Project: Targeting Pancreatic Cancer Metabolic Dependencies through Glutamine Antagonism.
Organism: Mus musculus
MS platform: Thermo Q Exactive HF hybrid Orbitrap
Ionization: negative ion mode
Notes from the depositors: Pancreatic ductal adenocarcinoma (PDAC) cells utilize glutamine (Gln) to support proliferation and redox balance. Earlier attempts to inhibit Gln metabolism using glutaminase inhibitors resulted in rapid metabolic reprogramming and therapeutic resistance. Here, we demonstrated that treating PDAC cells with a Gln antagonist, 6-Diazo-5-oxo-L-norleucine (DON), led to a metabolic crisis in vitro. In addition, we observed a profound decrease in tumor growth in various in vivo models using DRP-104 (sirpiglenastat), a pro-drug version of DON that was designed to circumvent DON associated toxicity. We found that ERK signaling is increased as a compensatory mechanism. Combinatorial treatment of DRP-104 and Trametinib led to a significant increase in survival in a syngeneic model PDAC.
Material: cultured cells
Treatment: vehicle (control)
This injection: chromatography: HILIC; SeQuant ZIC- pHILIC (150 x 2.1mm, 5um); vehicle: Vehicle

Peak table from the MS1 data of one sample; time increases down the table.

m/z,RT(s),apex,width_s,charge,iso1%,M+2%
162.9834,1488,8.0e4,25,-,-,-
78.0330,1488,7.3e4,20,-,-,-
78.0852,1488,7.2e4,27,-,-,-
122.0105,1488,7.0e4,18,-,-,-
165.9723,1488,6.9e4,23,-,-,-
124.0001,1488,6.7e4,29,-,-,-
350.8681,1488,6.7e4,13,-,-,-
79.9974,1488,6.6e4,22,-,-,-
162.9269,1488,6.4e4,28,-,-,-
202.8990,1488,6.3e4,25,-,-,-
156.9536,1488,6.1e4,9,-,-,-
121.9467,1488,5.9e4,21,-,-,-
228.8051,1488,5.8e4,12,-,-,-
78.0269,1488,5.8e4,28,-,-,-
228.9738,1488,5.4e4,9,-,-,-
96.9694,1488,5.1e4,15,-,-,-
312.0103,1488,4.8e4,14,-,-,-
613.2952,1490,1.7e5,17,-,-,-
78.0433,1490,1.6e5,16,-,-,-
78.0733,1490,1.5e5,16,-,-,-
633.2924,1490,1.4e5,18,2,96,-
121.9864,1490,1.2e5,18,-,-,-
121.9743,1490,1.2e5,18,-,-,-
78.0680,1490,1.2e5,27,-,-,-
78.0793,1490,1.2e5,26,-,-,-
190.9539,1490,1.1e5,23,-,-,-
666.2782,1490,1.1e5,14,-,-,-
78.0820,1490,9.9e4,21,-,-,-
402.8815,1490,7.9e4,22,-,-,-
78.0832,1490,7.9e4,14,-,-,-
93.7996,1490,7.3e4,25,-,-,-
82.9723,1490,6.9e4,26,-,-,-
78.0407,1490,6.7e4,25,-,-,-
78.0840,1490,6.6e4,24,-,-,-
362.8906,1490,6.2e4,21,-,-,-
125.7299,1490,5.8e4,12,-,-,-
78.0096,1490,5.6e4,15,-,-,-
403.8743,1490,4.7e4,14,-,-,-
791.7362,1492,1.7e5,12,-,-,-
580.3108,1492,1.7e5,15,2,84,-
121.9338,1492,1.6e5,22,-,-,-
771.7396,1492,1.5e5,18,-,-,-
78.0747,1492,1.4e5,22,-,-,-
506.6229,1492,1.2e5,15,-,-,-
654.7858,1492,1.2e5,17,-,-,-
121.9964,1492,1.1e5,22,-,-,-
78.0703,1492,1.1e5,25,-,-,-
864.7134,1492,1.1e5,12,-,-,-
78.0515,1492,1.1e5,26,-,-,-
121.9507,1492,1.0e5,25,-,-,-
225.9677,1492,1.0e5,14,-,-,-
488.0890,1492,9.7e4,22,-,-,-
121.9721,1492,9.5e4,22,-,-,-
719.2599,1492,8.1e4,14,2,76,-
121.9528,1492,7.9e4,26,-,-,-
122.0115,1492,7.8e4,22,-,-,-
216.8498,1492,7.6e4,25,-,-,-
384.8739,1492,7.4e4,20,-,-,-
87.3122,1492,7.0e4,25,-,-,-
121.9620,1492,6.8e4,18,-,-,-
93.0175,1492,6.3e4,39,-,-,-
78.0453,1492,6.2e4,24,-,-,-
612.5191,1492,6.2e4,17,-,-,-
246.8972,1492,5.8e4,13,-,-,-
121.9120,1492,5.5e4,29,-,-,-
122.0450,1492,5.5e4,23,-,-,-
264.9077,1492,5.4e4,29,-,-,-
104.6391,1492,5.2e4,26,-,-,-
105.2286,1492,4.0e4,18,-,-,-
315.4007,1494,1.7e5,22,-,-,-
692.7784,1494,1.5e5,22,-,-,-
389.8758,1494,1.4e5,15,-,-,-
758.7507,1494,1.4e5,19,-,-,-
686.2737,1494,1.4e5,12,-,-,-
122.0226,1494,1.3e5,22,-,-,-
121.9879,1494,1.3e5,22,-,-,-
78.0712,1494,1.2e5,21,-,-,-
78.0883,1494,1.2e5,16,-,-,-
78.0423,1494,1.1e5,19,-,-,-
166.9167,1494,1.0e5,27,-,-,-
93.8011,1494,9.6e4,14,-,-,-
78.0318,1494,9.1e4,26,-,-,-
206.8959,1494,9.0e4,13,-,-,-
547.3257,1494,6.7e4,9,-,-,-
78.0498,1494,6.4e4,23,-,-,-
161.9511,1494,5.5e4,30,-,-,-
454.3504,1495,1.6e5,17,2,60,-
163.4512,1495,1.4e5,19,-,-,-
162.4686,1495,1.3e5,10,-,-,-
507.0359,1495,1.2e5,20,-,-,-
228.1150,1495,1.0e5,21,-,-,-
527.3281,1495,9.9e4,21,-,-,-
162.8838,1495,8.9e4,21,-,-,-
78.0804,1495,8.3e4,22,-,-,-
683.4352,1495,8.1e4,8,-,-,-
378.8848,1495,7.6e4,26,-,-,-
256.9259,1495,7.2e4,28,-,-,-
205.9651,1495,6.9e4,10,-,-,-
162.5090,1495,6.6e4,21,-,-,-
203.0038,1495,6.4e4,28,-,-,-
333.4522,1495,6.3e4,17,-,-,-
78.0212,1495,6.0e4,29,-,-,-
81.9897,1495,5.4e4,15,-,-,-
547.0541,1495,5.3e4,14,-,-,-
78.0890,1497,1.6e5,20,-,-,-
185.9750,1497,1.5e5,26,-,-,-
78.0438,1497,1.3e5,21,-,-,-
121.9832,1497,1.3e5,16,-,-,-
121.9944,1497,1.2e5,24,-,-,-
78.0726,1497,1.1e5,16,-,-,-
296.9183,1497,9.5e4,23,-,-,-
93.7962,1497,9.3e4,13,-,-,-
121.9924,1497,8.4e4,23,-,-,-
122.0072,1497,7.6e4,25,-,-,-
241.9206,1497,7.6e4,27,-,-,-
78.0590,1497,7.1e4,27,-,-,-
398.9774,1497,7.0e4,14,-,-,-
336.3482,1497,6.1e4,18,-,-,-
613.0666,1497,6.0e4,20,-,-,-
78.0202,1497,5.7e4,25,-,-,-
176.9723,1497,5.4e4,18,-,-,-
97.0042,1497,5.3e4,37,-,-,-
314.9174,1497,5.1e4,27,-,-,-
121.9892,1498,1.4e5,18,-,-,-
586.8151,1498,1.4e5,18,-,-,-
100.0001,1498,1.4e5,22,-,-,-
78.0808,1498,1.1e5,15,-,-,-
487.7328,1498,9.0e4,26,-,-,-
78.0573,1498,8.8e4,28,-,-,-
78.0579,1498,7.8e4,23,-,-,-
78.0835,1498,7.8e4,15,-,-,-
224.9151,1498,5.6e4,36,-,-,-
163.5946,1498,5.4e4,25,-,-,-
220.9175,1498,3.7e4,15,-,-,-
107.9330,1500,1.4e5,11,-,-,-
313.9166,1500,1.0e5,22,-,-,-
286.8897,1500,9.6e4,14,-,-,-
134.9717,1500,8.8e4,24,-,-,-
78.0595,1500,4.8e4,13,-,-,-
121.9847,1502,1.3e5,25,-,-,-
78.0439,1502,1.1e5,12,-,-,-
166.9951,1502,1.1e5,35,-,-,-
207.0027,1502,9.3e4,37,-,-,-
216.8517,1502,4.7e4,16,-,-,-
78.1118,1502,3.9e4,8,-,-,-
487.9016,1503,1.2e5,13,-,-,-
121.9486,1503,8.6e4,13,-,-,-
166.9181,1503,6.7e4,8,-,-,-
315.9009,1503,4.9e4,7,-,-,-
350.8692,1503,4.8e4,13,-,-,-
178.9329,1503,3.7e4,17,-,-,-
116.9332,1504,7.5e4,6,-,-,-
157.1220,1504,6.0e4,11,-,-,-
78.0887,1504,5.2e4,8,-,-,-
78.0892,1505,9.0e4,5,-,-,-
284.2668,1507,4.6e4,61,-,-,-
487.9087,1508,1.4e5,7,-,-,-
123.9700,1508,6.9e4,7,-,-,-
91.0364,1509,6.3e4,41,-,-,-
125.8987,1509,6.0e4,11,-,-,-
162.9183,1509,5.5e4,6,-,-,-
791.7363,1509,4.7e4,16,-,-,-
162.9836,1509,3.8e4,7,-,-,-
167.0566,1509,2.9e4,22,-,-,-
377.9822,1509,2.7e4,7,-,-,-
185.0123,1509,2.5e4,12,-,-,-
94.9960,1510,6.9e4,25,-,-,-
244.9049,1510,6.4e4,40,-,-,-
204.9123,1510,6.1e4,18,-,-,-
146.9852,1512,3.6e4,11,-,-,-
158.9428,1512,3.5e4,11,-,-,-
78.0774,1513,9.7e4,6,-,-,-
121.0283,1513,3.6e4,11,-,-,-
217.8348,1514,2.5e4,25,-,-,-
487.9000,1517,3.9e4,10,-,-,-
162.9955,1520,1.0e5,10,-,-,-
94.9628,1520,6.9e4,15,-,-,-
91.0053,1520,5.6e4,16,-,-,-
114.9004,1520,2.5e4,28,-,-,-
162.9227,1522,9.1e4,10,-,-,-
127.8959,1522,2.6e4,31,-,-,-
94.9630,1528,7.4e4,10,-,-,-
89.0417,1531,1.4e5,163,-,-,-
156.9074,1531,4.2e4,38,-,-,-
121.9783,1531,2.6e4,7,-,-,-
94.9626,1533,9.0e4,21,-,-,-
91.0054,1533,5.4e4,27,-,-,-
116.9273,1534,1.6e5,28,-,-,-
93.0176,1534,5.7e4,17,-,-,-
384.8748,1534,3.0e4,17,-,-,-
135.9699,1535,4.6e4,182,-,-,-
194.9053,1537,5.8e4,23,-,-,-
94.9959,1538,6.1e4,14,-,-,-
375.8679,1538,4.2e4,17,-,-,-
408.8537,1540,7.6e4,13,1,14,-
232.9239,1540,4.6e4,25,-,-,-
355.8716,1541,4.0e4,17,-,-,-
173.9568,1541,3.8e4,28,1,17,-
522.8046,1541,2.9e4,15,-,-,-
139.0058,1542,3.7e4,20,-,-,-
167.0567,1542,2.8e4,17,-,-,-
121.9773,1542,2.6e4,10,-,-,-
628.7687,1542,2.6e4,14,-,-,-
350.8694,1544,1.7e5,11,-,-,-
456.8333,1544,5.5e4,13,-,-,-
121.9744,1544,2.8e4,8,-,-,-
284.8975,1545,3.3e4,13,-,-,-
165.0186,1545,3.1e4,43,-,-,-
363.8585,1545,2.5e4,10,-,-,-
114.9351,1547,1.7e5,61,-,-,-
432.8147,1547,8.6e4,10,1,8,-
472.8072,1547,3.7e4,9,-,-,-
424.8275,1547,2.7e4,8,-,-,-
538.7789,1547,2.4e4,8,-,-,-
178.9333,1548,1.6e5,13,-,-,-
326.8509,1548,1.5e5,13,1,4,10
366.8431,1548,1.0e5,10,-,-,-
94.9964,1548,9.1e4,13,-,-,-
91.0368,1548,5.1e4,18,-,-,-
488.7814,1548,2.9e4,11,-,-,-
166.0926,1548,2.7e4,18,-,-,-
94.9631,1550,8.8e4,11,-,-,-
167.0568,1550,3.1e4,36,-,-,-
94.9967,1551,6.9e4,4,-,-,-
448.7885,1551,5.5e4,11,-,-,-
121.9760,1551,2.7e4,25,-,-,-
127.9834,1551,2.4e4,14,-,-,-
342.8247,1554,1.3e5,17,1,4,-
382.8169,1554,6.9e4,14,-,-,-
464.7620,1554,5.4e4,14,-,-,-
94.9960,1557,8.9e4,8,-,-,-
91.0364,1557,5.0e4,13,-,-,-
398.7909,1558,6.7e4,37,-,-,-
182.9304,1558,2.8e4,32,-,-,-
94.9625,1559,9.1e4,17,-,-,-
91.0050,1559,5.1e4,17,-,-,-
116.9352,1561,5.6e4,14,-,-,-
480.7360,1561,4.9e4,34,-,-,-
72.9572,1561,3.2e4,14,-,-,-
95.9672,1561,2.8e4,15,-,-,-
156.9514,1561,2.5e4,28,-,-,-
414.7645,1562,7.1e4,27,-,-,-
292.8270,1564,1.2e5,23,-,-,-
94.9631,1564,7.0e4,8,-,-,-
294.8248,1564,3.1e4,22,-,-,-
157.1225,1566,2.7e4,67,-,-,-
198.9045,1568,9.8e4,18,-,-,-
96.0014,1568,3.1e4,11,-,-,-
430.7386,1568,2.8e4,23,-,-,-
376.7702,1568,2.8e4,22,-,-,-
118.9564,1569,1.5e5,23,-,-,-
358.7986,1569,1.5e5,32,-,-,-
139.9744,1569,1.4e5,21,-,-,-
74.9667,1569,7.0e4,22,-,-,-
116.9816,1569,6.1e4,14,-,-,-
91.0369,1569,5.6e4,14,-,-,-
496.7103,1569,4.5e4,25,-,-,-
72.9800,1569,3.4e4,14,-,-,-
121.9766,1569,3.0e4,10,-,-,-
125.8987,1570,1.4e5,79,-,-,-
374.7721,1570,8.6e4,21,-,-,-
97.9825,1570,5.2e4,23,-,-,-
93.0177,1570,4.9e4,81,-,-,-
360.7962,1570,3.5e4,33,-,-,-
91.0054,1572,5.5e4,10,-,-,-
72.9575,1572,3.1e4,14,-,-,-
95.9677,1572,2.6e4,14,-,-,-
94.9965,1573,8.5e4,10,-,-,-
116.9359,1573,5.3e4,11,-,-,-
278.8512,1573,3.6e4,36,-,-,-
94.9629,1575,9.5e4,14,-,-,-
214.8319,1576,2.7e4,62,-,-,-
126.9038,1580,9.1e4,161,-,-,-
157.1225,1583,2.6e4,28,-,-,-
382.8169,1584,6.0e4,18,-,-,-
121.9749,1584,2.8e4,26,-,-,-
94.9626,1585,9.9e4,11,-,-,-
139.0059,1585,6.7e4,33,-,-,-
91.0051,1585,5.2e4,16,-,-,-
166.0143,1585,3.2e4,33,-,-,-
127.9825,1585,3.1e4,39,-,-,-
76.9567,1585,2.7e4,40,-,-,-
448.7890,1587,3.7e4,15,-,-,-
326.8509,1588,1.1e5,19,1,5,12
167.0569,1588,3.3e4,50,-,-,-
366.8431,1590,6.3e4,22,-,-,-
166.0917,1590,3.0e4,19,-,-,-
91.0364,1591,5.0e4,19,-,-,-
178.9333,1592,1.7e5,21,-,-,-
432.8149,1592,4.4e4,15,-,-,-
121.9733,1592,2.6e4,6,-,-,-
94.9967,1594,1.0e5,15,-,-,-
165.0185,1595,4.0e4,29,-,-,-
121.9745,1595,2.6e4,10,-,-,-
310.8771,1597,1.1e5,36,1,4,-
172.9153,1597,3.0e4,22,-,-,-
94.9629,1598,1.1e5,13,-,-,-
350.8695,1598,6.6e4,42,-,-,-
91.0054,1598,5.1e4,14,-,-,-
416.8410,1601,3.5e4,46,-,-,-
172.9979,1601,3.2e4,17,-,-,-
128.0348,1601,2.9e4,92,-,-,-
120.9711,1602,3.7e4,28,-,-,-
168.0492,1602,2.8e4,58,-,-,-
121.9752,1602,2.7e4,11,-,-,-
76.9814,1602,2.5e4,12,-,-,-
94.9962,1606,1.1e5,37,-,-,-
139.0060,1606,8.4e4,21,-,-,-
76.9811,1606,2.6e4,14,-,-,-
128.0357,1606,2.6e4,26,-,-,-
91.0368,1608,5.0e4,11,-,-,-
172.9986,1608,3.6e4,18,-,-,-
166.0928,1608,3.1e4,21,-,-,-
121.9725,1609,2.8e4,6,-,-,-
114.9351,1612,1.4e5,14,-,-,-
140.9769,1612,3.7e4,24,-,-,-
167.0570,1612,3.3e4,29,-,-,-
157.1225,1612,2.8e4,61,-,-,-
94.9627,1615,1.1e5,8,-,-,-
172.9162,1615,3.9e4,7,-,-,-
127.9830,1615,2.9e4,14,-,-,-
76.9567,1615,2.6e4,11,-,-,-
91.0052,1616,5.3e4,11,-,-,-
400.8667,1616,4.1e4,94,-,-,-
166.0148,1616,3.2e4,11,-,-,-
114.9351,1617,1.3e5,13,-,-,-
165.0186,1617,5.3e4,76,1,9,-
78.9579,1622,1.1e5,134,-,-,-
121.9753,1622,2.5e4,7,-,-,-
135.0287,1623,2.6e4,38,-,-,-
121.9764,1626,2.8e4,18,-,-,-
94.9624,1627,8.5e4,4,-,-,-
114.9351,1630,1.4e5,12,-,-,-
172.9166,1630,3.6e4,7,-,-,-
155.9463,1631,4.0e4,55,-,-,-
166.0156,1631,2.7e4,22,-,-,-
127.9834,1631,2.5e4,22,-,-,-
94.9962,1634,1.1e5,5,-,-,-
91.0367,1634,5.2e4,16,-,-,-
172.9984,1634,4.0e4,12,-,-,-
76.9812,1635,2.7e4,29,-,-,-
139.0059,1638,1.0e5,27,-,-,-
167.0568,1638,3.5e4,40,-,-,-
156.9427,1638,3.2e4,116,-,-,-
91.0050,1639,5.2e4,8,-,-,-
94.9628,1644,1.1e5,14,-,-,-
91.0053,1644,5.1e4,19,-,-,-
172.9157,1644,4.2e4,10,-,-,-
166.0144,1644,3.2e4,11,-,-,-
168.0494,1645,3.0e4,73,-,-,-
121.9762,1646,2.6e4,7,-,-,-
114.9351,1650,1.3e5,12,-,-,-
121.9741,1650,2.8e4,11,-,-,-
94.9629,1652,1.1e5,8,-,-,-
172.9160,1652,4.4e4,11,-,-,-
127.9827,1652,3.0e4,10,-,-,-
76.9566,1652,2.7e4,10,-,-,-
155.9457,1654,3.5e4,78,-,-,-
94.9963,1656,1.1e5,20,-,-,-
172.9989,1657,4.3e4,23,-,-,-
157.1227,1657,2.8e4,59,-,-,-
91.0056,1658,4.3e4,5,-,-,-
91.0051,1663,5.2e4,15,-,-,-
172.9156,1663,4.4e4,17,-,-,-
127.9826,1663,3.0e4,18,-,-,-
121.9720,1663,2.8e4,8,-,-,-
76.9566,1663,2.6e4,12,-,-,-
114.9351,1665,1.2e5,22,-,-,-
139.0060,1667,1.1e5,49,-,-,-
121.0283,1668,4.0e4,117,-,-,-
154.9584,1668,2.7e4,80,-,-,-
165.0186,1671,5.1e4,35,-,-,-
94.9629,1672,1.1e5,5,-,-,-
91.0055,1674,5.4e4,10,-,-,-
121.9759,1674,2.9e4,7,-,-,-
76.9569,1674,2.7e4,21,-,-,-
127.9834,1675,2.6e4,25,-,-,-
121.9749,1676,2.9e4,18,-,-,-
94.9965,1678,1.1e5,21,-,-,-
167.0568,1678,3.8e4,19,-,-,-
76.9813,1678,2.8e4,19,-,-,-
140.9773,1681,3.4e4,51,-,-,-
125.8988,1682,8.8e4,62,-,-,-
172.9166,1682,4.2e4,16,-,-,-
121.9757,1682,2.7e4,7,-,-,-
166.0154,1683,3.1e4,25,-,-,-
114.9351,1686,1.2e5,10,-,-,-
167.0570,1689,4.2e4,38,-,-,-
94.9626,1690,1.1e5,18,-,-,-
91.0051,1690,5.3e4,17,-,-,-
172.9154,1690,4.2e4,11,-,-,-
166.0144,1690,3.2e4,17,-,-,-
127.9826,1690,3.0e4,24,-,-,-
76.9566,1690,2.7e4,24,-,-,-
91.0364,1693,5.0e4,26,-,-,-
172.9976,1693,3.8e4,23,-,-,-
128.0350,1693,2.7e4,69,-,-,-
94.9967,1696,7.8e4,4,-,-,-
155.9462,1696,3.4e4,26,-,-,-
154.9586,1697,3.8e4,34,-,-,-
